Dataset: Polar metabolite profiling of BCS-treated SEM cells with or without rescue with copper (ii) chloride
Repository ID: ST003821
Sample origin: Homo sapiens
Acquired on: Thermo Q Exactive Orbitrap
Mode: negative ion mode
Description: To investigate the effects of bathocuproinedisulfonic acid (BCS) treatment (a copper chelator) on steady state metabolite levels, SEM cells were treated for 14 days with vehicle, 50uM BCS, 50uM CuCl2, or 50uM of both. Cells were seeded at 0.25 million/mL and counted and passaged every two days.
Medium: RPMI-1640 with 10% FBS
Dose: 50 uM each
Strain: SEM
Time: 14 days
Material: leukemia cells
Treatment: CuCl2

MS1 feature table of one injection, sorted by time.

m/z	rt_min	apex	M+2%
166.054	16.82	6.0e5	-
156.944	16.87	1.0e5	-
237.125	16.98	2.2e5	-
166.054	17.00	6.2e5	-
128.035	17.00	5.4e5	-
90.971	17.08	1.2e5	-
166.054	17.23	5.7e5	-
314.886	17.36	2.3e5	-
392.864	17.38	1.3e5	-
121.029	17.46	8.2e5	-
328.925	17.48	5.3e5	-
128.035	17.49	5.7e5	-
166.054	17.51	5.9e5	-
75.009	17.64	1.9e6	-
128.035	17.64	5.2e5	-
250.948	17.67	3.9e5	-
172.970	17.85	3.2e5	-
154.960	17.98	2.4e5	-
254.919	18.05	1.9e5	-
121.029	18.08	8.8e5	-
87.045	18.08	4.7e5	-
354.879	18.08	1.5e5	-
376.861	18.15	1.2e5	-
169.098	18.21	1.0e5	-
94.993	18.23	6.3e5	-
204.913	18.33	1.5e5	-
194.952	18.33	1.3e5	-
82.974	18.36	3.7e5	-
101.989	18.36	1.6e5	-
134.986	18.36	1.5e5	-
228.838	18.36	1.4e5	-
162.953	18.38	6.2e5	-
350.870	18.38	1.7e5	-
246.930	18.38	1.4e5	-
220.147	18.38	1.2e5	-
142.982	18.38	1.2e5	-
244.963	18.41	3.0e5	-
228.842	18.41	2.1e5	-
909.040	18.41	1.2e5	-
944.026	18.43	3.3e5	-
200.957	18.43	2.8e5	-
71.011	18.43	2.7e5	-
384.876	18.43	1.9e5	-
323.906	18.43	1.6e5	-
683.778	18.43	1.4e5	-
373.885	18.43	1.3e5	-
416.946	18.43	1.1e5	-
374.889	18.43	1.1e5	-
692.786	18.45	1.9e5	-
228.922	18.46	6.5e5	-
229.025	18.46	3.8e5	-
180.926	18.46	3.8e5	-
242.947	18.46	2.3e5	-
92.022	18.46	1.6e5	-
458.828	18.46	1.6e5	-
481.887	18.46	1.5e5	-
334.738	18.46	1.4e5	-
306.922	18.48	3.3e5	-
372.894	18.48	5.0e5	-
548.829	18.48	3.7e5	-
186.972	18.48	3.6e5	-
931.196	18.48	3.5e5	-
286.891	18.48	3.5e5	-
527.330	18.48	2.8e5	-
478.857	18.48	2.7e5	-
417.862	18.48	2.1e5	-
334.732	18.48	2.1e5	-
244.906	18.48	1.6e5	-
601.804	18.48	1.6e5	-
73.978	18.48	1.5e5	-
70.313	18.48	1.4e5	-
294.770	18.48	1.3e5	-
392.856	18.50	1.7e5	-
230.936	18.51	1.8e6	-
402.872	18.51	1.5e6	-
171.960	18.51	1.2e6	-
950.694	18.51	9.9e5	-
162.953	18.51	9.2e5	-
82.975	18.51	8.0e5	-
237.932	18.51	7.0e5	-
983.678	18.51	6.2e5	-
314.919	18.51	5.5e5	-
123.971	18.51	5.2e5	-
792.747	18.51	5.2e5	-
91.639	18.51	4.9e5	-
246.898	18.51	4.1e5	-
356.904	18.51	3.9e5	-
588.836	18.51	3.9e5	-
838.398	18.51	3.8e5	-
182.005	18.51	3.8e5	-
860.387	18.51	3.7e5	-
378.886	18.51	3.3e5	-
489.853	18.51	3.1e5	-
102.990	18.51	2.3e5	-
333.899	18.51	2.0e5	-
117.019	18.51	2.0e5	-
661.450	18.51	1.9e5	-
439.863	18.51	1.8e5	-
449.862	18.52	2.9e5	-
310.935	18.53	1.8e6	-
309.951	18.53	1.4e6	-
825.733	18.53	1.3e6	-
526.828	18.53	1.3e6	-
256.927	18.53	1.2e6	-
754.088	18.53	1.0e6	-
203.987	18.53	9.8e5	-
182.989	18.53	7.9e5	-
362.891	18.53	7.2e5	-
313.918	18.53	7.0e5	-
683.444	18.53	6.8e5	-
580.313	18.53	6.2e5	-
480.852	18.53	6.1e5	-
686.781	18.53	5.8e5	-
303.909	18.53	5.3e5	-
185.971	18.53	4.3e5	-
653.797	18.53	3.9e5	-
408.884	18.53	3.6e5	-
208.954	18.53	3.5e5	-
825.063	18.53	3.4e5	-
374.889	18.53	2.5e5	-
386.881	18.53	2.4e5	-
315.902	18.53	2.1e5	-
135.030	18.53	2.0e5	-
115.001	18.53	1.7e5	-
628.830	18.53	1.7e5	-
631.797	18.53	1.1e5	-
482.871	18.55	9.1e5	-
375.923	18.55	3.3e5	-
294.938	18.55	2.4e5	-
897.709	18.55	1.6e6	-
348.888	18.55	1.5e6	-
767.419	18.55	1.1e6	-
666.282	18.55	1.1e6	-
739.262	18.55	8.7e5	-
838.063	18.55	8.7e5	-
633.297	18.55	8.4e5	-
134.973	18.55	7.7e5	-
176.976	18.55	6.4e5	-
270.929	18.55	5.9e5	-
825.231	18.55	5.5e5	-
522.863	18.55	4.4e5	-
620.815	18.55	3.9e5	-
898.210	18.55	3.7e5	-
164.978	18.55	3.6e5	-
845.731	18.55	3.4e5	-
103.413	18.55	2.9e5	-
402.372	18.55	2.4e5	-
227.202	18.55	2.2e5	-
240.950	18.55	2.2e5	-
595.819	18.55	1.9e5	-
540.820	18.55	1.6e5	-
243.980	18.55	1.1e5	-
336.901	18.57	1.5e6	-
613.301	18.57	7.7e5	-
877.714	18.58	1.7e6	-
908.712	18.58	1.6e6	-
269.958	18.58	1.6e6	-
802.741	18.58	1.1e6	-
343.897	18.58	9.1e5	-
686.281	18.58	9.1e5	-
719.267	18.58	8.9e5	-
864.724	18.58	8.8e5	-
732.095	18.58	8.4e5	-
560.318	18.58	8.3e5	-
873.384	18.58	7.9e5	-
269.928	18.58	7.3e5	-
508.836	18.58	6.8e5	-
145.984	18.58	6.1e5	-
970.689	18.58	5.8e5	-
91.640	18.58	5.7e5	-
207.953	18.58	5.3e5	-
826.734	18.58	5.1e5	-
696.776	18.58	4.2e5	-
124.972	18.58	4.1e5	-
878.215	18.58	3.8e5	-
352.863	18.58	3.2e5	-
154.947	18.58	2.9e5	-
383.889	18.58	2.5e5	-
555.827	18.58	2.2e5	-
648.121	18.58	2.1e5	-
82.087	18.58	2.1e5	-
387.879	18.58	1.9e5	-
85.752	18.58	1.8e5	-
293.920	18.58	1.8e5	-
331.894	18.58	1.6e5	-
400.825	18.60	2.6e5	-
228.908	18.60	2.5e5	-
646.789	18.60	1.9e5	-
484.850	18.60	1.9e6	-
164.964	18.60	1.6e6	-
277.925	18.60	1.5e6	-
416.899	18.60	1.3e6	-
189.943	18.60	1.2e6	-
758.759	18.60	1.1e6	-
162.967	18.60	9.3e5	-
860.053	18.60	8.7e5	-
654.790	18.60	8.3e5	-
402.884	18.60	5.7e5	-
163.015	18.60	5.4e5	-
468.855	18.60	4.4e5	-
760.758	18.60	3.9e5	-
356.904	18.60	3.7e5	-
156.955	18.60	3.5e5	-
420.864	18.60	3.1e5	-
789.743	18.60	2.7e5	-
454.352	18.60	2.4e5	-
315.401	18.60	2.0e5	-
419.867	18.60	1.9e5	-
70.313	18.60	1.9e5	-
154.994	18.60	1.6e5	-
356.886	18.60	1.1e5	-
296.919	18.62	7.4e5	-
376.907	18.63	1.8e6	-
507.835	18.63	1.3e6	-
190.955	18.63	1.2e6	-
789.409	18.63	1.1e6	-
82.975	18.63	9.2e5	-
162.966	18.63	7.8e5	-
295.405	18.63	7.8e5	-
772.250	18.63	6.5e5	-
162.905	18.63	5.4e5	-
966.018	18.63	4.2e5	-
99.006	18.63	3.6e5	-
226.018	18.63	3.2e5	-
590.815	18.63	2.8e5	-
103.413	18.63	2.6e5	-
574.822	18.63	2.0e5	-
438.865	18.63	2.0e5	-
157.087	18.63	1.7e5	-
117.019	18.63	1.5e5	-
310.953	18.63	1.2e5	-
222.927	18.63	1.1e5	-
230.947	18.63	1.1e5	-
162.953	18.65	9.9e5	-
895.374	18.65	6.3e5	-
334.875	18.65	5.4e5	-
190.944	18.65	5.4e5	-
266.929	18.65	4.5e5	-
141.982	18.65	2.7e5	-
567.831	18.65	2.5e5	-
334.734	18.65	2.2e5	-
412.886	18.65	2.2e5	-
71.011	18.65	2.2e5	-
168.973	18.65	2.0e5	-
228.913	18.65	1.9e5	-
505.834	18.65	1.6e5	-
83.726	18.65	1.3e5	-
474.847	18.65	1.2e5	-
389.877	18.68	4.1e5	-
162.970	18.68	3.3e5	-
228.947	18.68	2.8e5	-
767.755	18.68	2.7e5	-
101.989	18.68	2.6e5	-
369.386	18.68	2.3e5	-
673.799	18.68	2.2e5	-
100.002	18.68	1.9e5	-
271.946	18.68	1.7e5	-
168.962	18.68	1.6e5	-
403.877	18.68	1.2e5	-
163.015	18.70	5.0e5	-
396.962	18.70	2.0e5	-
349.390	18.70	1.5e5	-
655.292	18.70	1.4e5	-
100.219	18.70	1.2e5	-
697.110	18.70	1.1e5	-
280.942	18.70	1.1e5	-
220.179	18.72	3.8e5	-
188.931	18.72	2.8e5	-
211.953	18.72	2.4e5	-
240.950	18.72	1.8e5	-
384.875	18.72	1.6e5	-
154.994	18.72	1.6e5	-
162.948	18.72	1.3e5	-
419.867	18.72	1.2e5	-
661.451	18.72	1.1e5	-
82.975	18.75	6.5e5	-
200.958	18.77	3.7e5	-
878.712	18.77	1.7e5	-
150.962	18.77	1.6e5	-
84.991	18.77	1.1e5	-
246.930	18.82	1.6e5	-
860.387	18.82	1.5e5	-
825.063	18.82	1.4e5	-
373.885	18.82	1.1e5	-
180.958	18.85	1.2e5	-
794.732	18.90	1.4e5	-
759.412	18.90	1.1e5	-
726.751	18.92	2.5e5	-
779.735	18.92	1.9e5	-
134.986	18.92	1.6e5	-
843.389	18.92	1.5e5	-
640.782	18.94	2.5e5	-
355.873	18.95	4.2e5	-
673.770	18.95	2.6e5	-
620.786	18.95	2.3e5	-
746.747	18.95	2.3e5	-
693.766	18.95	2.2e5	-
799.730	18.95	2.1e5	-
567.803	18.95	1.6e5	-
852.718	18.95	1.6e5	-
885.699	18.95	1.2e5	-
194.952	18.95	1.0e5	-
375.869	18.97	3.1e5	-
408.855	18.97	4.7e5	-
628.773	18.97	4.2e5	-
522.806	18.97	3.9e5	9
840.707	18.97	3.4e5	-
734.738	18.97	2.6e5	-
946.672	18.97	1.9e5	-
681.757	18.97	1.7e5	-
701.753	18.97	1.4e5	-
595.785	18.97	1.2e5	-
648.769	18.97	1.1e5	-
116.928	18.97	1.1e5	-
350.870	18.99	1.2e6	-
416.842	18.99	1.2e6	5
456.834	18.99	5.6e5	-
562.800	18.99	2.0e5	-
310.878	19.00	1.7e6	5
750.715	19.00	1.5e5	-
856.680	19.00	1.5e5	-
383.856	19.00	1.4e5	-
636.760	19.00	1.2e5	-
603.772	19.00	1.0e5	-
644.747	19.02	1.9e5	-
578.774	19.02	1.3e5	-
178.934	19.02	1.7e6	-
472.809	19.02	3.4e5	-
538.779	19.02	2.4e5	19
363.860	19.02	1.7e5	-
222.924	19.02	1.4e5	-
180.932	19.02	1.2e5	-
766.688	19.02	1.2e5	-
432.816	19.04	6.3e5	13
424.829	19.04	1.7e5	-
660.721	19.04	1.3e5	-
366.845	19.05	7.6e5	15
94.993	19.05	6.9e5	-
554.756	19.05	2.0e5	-
488.782	19.07	2.6e5	-
676.697	19.07	1.2e5	-
594.748	19.07	1.0e5	-
326.852	19.07	1.1e6	13
182.931	19.07	9.8e5	-
448.790	19.07	5.3e5	19
118.958	19.07	5.2e5	-
570.729	19.07	1.8e5	-
260.880	19.09	1.8e6	13
382.818	19.09	5.5e5	26
156.952	19.10	8.8e5	-
200.942	19.10	7.8e5	-
504.756	19.10	2.4e5	-
140.940	19.10	1.4e5	-
304.870	19.10	1.1e5	-
464.764	19.12	4.5e5	25
586.703	19.12	1.6e5	-
564.722	19.12	1.1e5	-
138.942	19.12	2.1e6	-
342.826	19.12	1.0e6	19
398.792	19.12	5.7e5	-
520.729	19.12	1.8e5	-
602.677	19.12	1.3e5	-
95.986	19.15	1.8e6	-
400.790	19.15	1.8e5	-
480.738	19.17	4.3e5	35
536.702	19.17	1.5e5	-
580.695	19.17	1.4e5	-
278.852	19.17	4.4e5	-
194.908	19.20	3.7e5	-
200.904	19.20	2.9e5	-
320.844	19.20	2.6e5	-
117.963	19.20	1.5e5	-
139.976	19.22	9.9e5	-
216.916	19.22	6.5e5	-
360.798	19.22	3.3e5	-
156.914	19.22	2.8e5	-
238.859	19.24	1.6e6	-
358.800	19.24	1.2e6	-
154.916	19.25	2.0e6	-
118.958	19.25	1.1e6	-
336.818	19.25	7.0e5	-
414.766	19.25	7.0e5	33
496.711	19.25	5.0e5	43
74.968	19.25	2.8e5	-
298.862	19.25	1.7e5	-
458.756	19.25	1.5e5	-
240.857	19.25	1.0e5	-
218.914	19.25	1.0e5	-
634.626	19.27	1.5e5	-
552.677	19.27	1.2e5	-
75.009	19.28	1.6e6	-
430.740	19.28	4.0e5	-
254.872	19.28	1.9e5	-
618.653	19.28	1.8e5	-
97.984	19.28	1.5e5	-
292.828	19.30	1.7e6	-
89.024	19.30	4.0e5	-
172.926	19.30	3.4e5	-
512.685	19.30	3.1e5	-
436.774	19.30	2.7e5	-
